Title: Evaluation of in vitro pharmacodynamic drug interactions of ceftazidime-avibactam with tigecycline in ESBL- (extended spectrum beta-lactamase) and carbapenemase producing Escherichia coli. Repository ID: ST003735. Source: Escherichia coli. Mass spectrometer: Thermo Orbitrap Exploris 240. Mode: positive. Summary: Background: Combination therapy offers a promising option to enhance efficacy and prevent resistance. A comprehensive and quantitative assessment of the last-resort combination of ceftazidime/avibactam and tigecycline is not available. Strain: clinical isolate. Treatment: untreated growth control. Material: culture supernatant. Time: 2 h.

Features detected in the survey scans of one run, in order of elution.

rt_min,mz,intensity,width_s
8.55,403.1756,1.1e6,8
8.55,194.1021,6.1e5,7
8.57,351.1661,8.4e5,6
8.57,364.1977,5.3e5,8
8.57,373.1480,5.1e5,8
8.58,283.1262,3.4e6,11
8.58,120.0806,1.7e6,15
8.60,442.2404,5.3e5,6
8.61,72.0806,5.9e6,8
8.61,242.1861,7.4e5,47
8.63,289.0905,1.2e6,10
8.63,458.3333,1.1e6,9
8.63,325.1480,7.7e5,5
8.63,436.1799,7.3e5,7
8.63,317.1817,6.4e5,7
8.63,412.2188,5.6e5,6
8.64,414.1981,1.4e6,10
8.64,317.1105,1.3e6,6
8.64,209.0893,5.3e5,6
8.64,703.3371,5.2e5,8
8.66,72.0806,5.7e6,5
8.66,213.1232,5.1e5,33
8.66,610.3186,5.0e5,14
8.68,188.1109,5.6e6,7
8.68,277.1180,6.3e5,6
8.69,150.0582,4.4e6,26
8.69,175.1078,2.9e6,7
8.69,133.0316,1.1e6,36
8.69,90.0548,1.1e6,20
8.69,233.1495,5.9e5,35
8.69,257.1495,5.0e5,34
8.71,401.2868,4.0e6,12
8.71,167.0895,8.0e5,33
8.71,226.1548,6.0e5,48
8.71,227.6548,5.9e5,25
8.72,269.1681,1.7e6,10
8.72,459.2557,1.1e6,8
8.72,296.1353,6.4e5,6
8.72,559.2957,6.1e5,9
8.74,269.1700,1.4e6,12
